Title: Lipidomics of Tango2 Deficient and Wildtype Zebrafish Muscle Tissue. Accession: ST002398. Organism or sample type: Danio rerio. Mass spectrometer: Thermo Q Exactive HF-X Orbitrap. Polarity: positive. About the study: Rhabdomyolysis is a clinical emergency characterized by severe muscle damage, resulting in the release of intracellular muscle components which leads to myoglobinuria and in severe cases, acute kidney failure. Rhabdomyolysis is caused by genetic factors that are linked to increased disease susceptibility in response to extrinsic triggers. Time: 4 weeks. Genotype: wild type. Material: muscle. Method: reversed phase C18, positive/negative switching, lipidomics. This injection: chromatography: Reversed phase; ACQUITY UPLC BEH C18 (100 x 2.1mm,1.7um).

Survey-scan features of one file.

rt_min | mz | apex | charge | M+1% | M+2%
14.67 | 928.798 | 2.0e7 | 1 | 54 | -
14.67 | 1498.410 | 1.6e7 | - | - | -
14.67 | 760.587 | 1.6e7 | - | - | -
14.67 | 955.817 | 1.0e7 | - | - | -
14.67 | 1715.508 | 8.8e6 | 1 | 120 | -
14.67 | 647.503 | 6.6e6 | - | - | -
14.67 | 782.570 | 5.2e6 | - | - | -
14.67 | 1504.406 | 5.0e6 | - | - | -
14.67 | 734.569 | 4.0e6 | - | - | -
14.69 | 535.472 | 5.4e7 | 1 | 42 | -
14.69 | 1364.425 | 3.2e7 | 1 | 131 | -
14.69 | 509.457 | 1.2e7 | - | - | -
14.69 | 1741.526 | 1.1e7 | 1 | 112 | 98
14.69 | 964.810 | 6.9e6 | - | - | -
14.69 | 806.571 | 5.9e6 | - | - | -
14.69 | 654.554 | 5.5e6 | - | - | -
14.69 | 784.585 | 4.3e6 | - | - | -
14.71 | 782.724 | 1.6e7 | 1 | 51 | -
14.71 | 714.620 | 7.0e6 | - | - | -
14.71 | 915.742 | 6.8e6 | - | - | -
14.71 | 327.289 | 6.5e6 | - | - | -
14.71 | 612.507 | 5.6e6 | - | - | -
14.71 | 569.457 | 2.9e6 | - | - | -
14.73 | 933.791 | 3.1e7 | 1 | 74 | -
14.73 | 595.472 | 2.2e7 | - | - | -
14.73 | 919.773 | 1.6e7 | - | - | -
14.73 | 1730.522 | 1.4e7 | - | - | -
14.73 | 655.566 | 1.3e7 | 1 | 43 | -
14.73 | 916.797 | 1.2e7 | 1 | 46 | -
14.73 | 825.731 | 1.2e7 | 1 | 68 | -
14.73 | 851.753 | 1.2e7 | 1 | 69 | -
14.73 | 1704.508 | 1.1e7 | - | - | -
14.73 | 1693.506 | 5.7e6 | - | - | -
14.76 | 369.352 | 4.0e7 | 1 | 35 | -
14.76 | 929.757 | 3.6e7 | 1 | 65 | -
14.76 | 651.535 | 3.1e7 | 1 | 37 | -
14.76 | 907.716 | 2.6e7 | 1 | 64 | 21
14.76 | 881.702 | 2.0e7 | 1 | 58 | 23
14.76 | 1000.833 | 2.0e7 | 1 | 69 | -
14.76 | 839.710 | 1.8e7 | 1 | 68 | -
14.76 | 637.519 | 1.3e7 | 1 | 53 | -
14.76 | 955.769 | 9.7e6 | 1 | 76 | -
14.76 | 973.784 | 8.9e6 | - | - | -
14.76 | 941.760 | 8.8e6 | 1 | 64 | 36
14.76 | 947.783 | 8.0e6 | - | - | -
14.76 | 1027.853 | 7.7e6 | - | - | -
14.76 | 916.743 | 7.3e6 | - | - | -
14.76 | 817.730 | 6.8e6 | - | - | -
14.76 | 677.551 | 6.2e6 | - | - | -
14.76 | 819.727 | 6.2e6 | - | - | -
14.76 | 968.829 | 5.5e6 | - | - | -
14.76 | 988.835 | 5.4e6 | - | - | -
14.76 | 890.728 | 5.3e6 | - | - | -
14.76 | 664.604 | 5.1e6 | - | - | -
14.76 | 341.305 | 4.3e6 | - | - | -
14.78 | 617.551 | 4.4e7 | 1 | 49 | -
14.78 | 917.757 | 2.1e7 | 1 | 78 | -
14.78 | 942.810 | 1.7e7 | 1 | 76 | 27
14.78 | 840.816 | 1.0e7 | - | - | -
14.78 | 945.731 | 8.6e6 | 1 | 76 | -
14.78 | 933.733 | 4.5e6 | - | - | -
14.78 | 287.237 | 4.4e6 | - | - | -
14.78 | 533.457 | 3.5e6 | - | - | -
14.78 | 226.136 | 3.3e6 | - | - | -
14.80 | 585.488 | 4.5e7 | 1 | 43 | -
14.80 | 962.818 | 2.3e7 | 1 | 86 | -
14.80 | 594.546 | 5.4e6 | - | - | -
14.82 | 976.834 | 5.6e7 | 1 | 89 | 38
14.82 | 615.535 | 3.5e7 | 1 | 44 | -
14.82 | 1744.534 | 1.0e7 | - | - | -
14.82 | 959.806 | 8.8e6 | - | - | -
14.82 | 1026.851 | 7.3e6 | - | - | -
14.82 | 1692.504 | 6.3e6 | - | - | -
14.82 | 1028.862 | 6.1e6 | - | - | -
14.82 | 981.281 | 3.4e6 | - | - | -
14.82 | 683.605 | 3.4e6 | - | - | -
14.82 | 282.279 | 3.2e6 | - | - | -
14.85 | 939.818 | 4.2e7 | 1 | 43 | -
14.85 | 1438.445 | 3.2e7 | 1 | 142 | -
14.85 | 569.542 | 1.6e7 | - | - | -
14.85 | 869.701 | 1.5e7 | - | - | -
14.85 | 838.756 | 1.1e7 | - | - | -
14.85 | 1718.518 | 9.6e6 | - | - | -
14.85 | 1770.553 | 4.6e6 | - | - | -
14.87 | 831.743 | 2.5e7 | - | - | -
14.87 | 828.790 | 2.4e7 | - | - | -
14.87 | 1574.430 | 2.3e7 | 1 | 91 | 78
14.87 | 827.710 | 1.9e7 | 1 | 65 | -
14.87 | 1572.432 | 1.4e7 | 1 | 88 | -
14.87 | 1654.496 | 1.2e7 | - | - | -
14.87 | 1711.486 | 5.1e6 | - | - | -
14.91 | 1731.540 | 3.0e7 | 1 | 139 | 61
14.91 | 1705.523 | 2.5e7 | 1 | 111 | 65
14.91 | 1757.556 | 2.3e7 | 1 | 92 | 80
14.91 | 839.750 | 2.0e7 | 1 | 49 | -
14.91 | 1679.508 | 1.6e7 | 1 | 124 | 60
14.91 | 931.817 | 9.7e6 | - | - | -
14.91 | 263.237 | 9.5e6 | - | - | -
14.91 | 1653.494 | 7.0e6 | - | - | -
14.91 | 1737.498 | 6.4e6 | - | - | -
